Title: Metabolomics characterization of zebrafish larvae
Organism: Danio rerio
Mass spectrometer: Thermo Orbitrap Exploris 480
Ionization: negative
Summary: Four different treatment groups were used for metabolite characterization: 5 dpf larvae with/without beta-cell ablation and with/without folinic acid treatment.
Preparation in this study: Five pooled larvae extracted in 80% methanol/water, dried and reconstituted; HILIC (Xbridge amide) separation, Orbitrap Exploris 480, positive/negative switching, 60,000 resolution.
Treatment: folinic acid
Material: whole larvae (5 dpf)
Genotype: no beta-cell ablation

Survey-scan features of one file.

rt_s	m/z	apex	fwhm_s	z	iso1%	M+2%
432	382.100	6.7e4	3	-	-	-
432	173.093	6.4e4	6	-	-	-
432	218.073	6.4e4	4	-	-	-
432	205.035	6.1e4	6	-	-	-
432	251.054	5.6e4	3	-	-	-
433	147.030	3.5e5	8	-	-	-
433	121.082	2.4e5	6	-	-	-
433	129.019	2.3e5	8	-	-	-
433	138.971	1.3e5	4	-	-	-
433	154.051	6.2e4	5	-	-	-
433	249.059	5.0e4	5	-	-	-
433	72.993	5.0e4	7	-	-	-
433	88.004	3.6e5	3	-	-	-
433	89.036	2.9e5	4	-	-	-
433	303.083	2.8e5	3	-	-	-
433	392.673	2.5e5	3	2	37	-
433	399.680	1.9e5	3	2	36	-
433	110.985	1.6e5	6	-	-	-
433	362.115	1.3e5	3	-	-	-
433	456.210	1.3e5	5	-	-	-
433	359.156	1.2e5	3	-	-	-
433	349.070	1.1e5	3	-	-	-
433	309.110	1.1e5	3	-	-	-
433	399.046	8.2e4	3	-	-	-
433	429.087	7.3e4	4	-	-	-
433	459.209	6.9e4	3	-	-	-
433	212.060	6.6e4	5	-	-	-
433	217.035	6.0e4	5	-	-	-
433	471.210	5.7e4	4	-	-	-
433	316.151	5.7e4	5	-	-	-
433	874.063	5.2e4	3	-	-	-
434	259.130	4.6e5	3	1	15	-
434	349.572	2.8e5	3	-	-	-
434	302.122	2.4e5	3	-	-	-
434	223.046	2.4e5	3	-	-	-
434	347.048	2.0e5	4	-	-	-
434	439.220	2.0e5	7	1	24	-
434	308.099	2.0e5	3	-	-	-
434	701.153	1.9e5	3	-	-	-
434	136.024	1.7e5	7	-	-	-
434	316.035	1.5e5	3	-	-	-
434	859.056	1.4e5	4	-	-	-
434	677.330	1.2e5	4	-	-	-
434	492.712	9.7e4	4	2	57	-
434	388.173	9.0e4	3	-	-	-
434	272.161	8.4e4	5	-	-	-
434	464.202	7.9e4	4	-	-	-
434	549.230	7.8e4	4	-	-	-
434	873.395	7.1e4	3	-	-	-
434	858.387	6.7e4	4	-	-	-
434	297.015	6.2e4	3	-	-	-
434	301.119	5.2e4	4	-	-	-
435	348.055	1.4e5	3	-	-	-
436	121.030	3.6e5	12	-	-	-
436	98.972	2.0e5	6	-	-	-
436	376.064	1.8e5	4	-	-	-
436	120.070	1.5e5	6	-	-	-
436	91.004	9.6e4	17	-	-	-
436	475.130	5.8e4	3	-	-	-
436	94.981	5.7e4	5	-	-	-
436	392.052	5.2e4	3	-	-	-
437	626.122	5.8e5	3	-	-	-
437	306.022	5.1e5	4	-	-	-
437	140.987	2.9e5	9	-	-	-
437	363.020	2.8e5	2	-	-	-
437	174.005	2.5e5	3	-	-	-
437	393.129	2.4e5	3	-	-	-
437	485.705	1.5e5	4	-	-	-
437	182.013	1.5e5	3	-	-	-
437	360.071	1.5e5	4	-	-	-
437	394.039	1.3e5	5	-	-	-
437	168.991	1.3e5	5	-	-	-
437	519.064	1.0e5	3	-	-	-
437	844.382	9.0e4	3	-	-	-
438	479.085	5.4e5	3	-	-	-
438	613.140	5.2e5	3	-	-	-
438	271.926	5.2e5	4	-	-	-
438	333.049	5.1e5	5	-	-	-
438	302.534	5.1e5	4	-	-	-
438	154.975	5.1e5	6	1	10	-
438	339.983	4.9e5	3	-	-	-
438	491.106	4.3e5	3	-	-	-
438	364.028	4.2e5	3	-	-	-
438	413.043	4.2e5	6	-	-	-
438	89.024	3.8e5	7	-	-	-
438	313.995	3.6e5	5	-	-	-
438	507.061	3.4e5	3	-	-	-
438	352.064	3.1e5	4	-	-	-
438	327.984	3.1e5	3	-	-	-
438	323.029	3.0e5	4	-	-	-
438	377.166	2.9e5	4	-	-	-
438	259.076	2.9e5	4	-	-	-
438	249.978	2.9e5	3	-	-	-
438	347.013	2.6e5	3	-	-	-
438	358.084	2.3e5	3	-	-	-
438	325.068	2.3e5	3	-	-	-
438	343.138	2.2e5	4	-	-	-
438	263.071	1.8e5	3	-	-	-
438	451.221	1.7e5	3	-	-	-
438	218.034	1.5e5	7	-	-	-
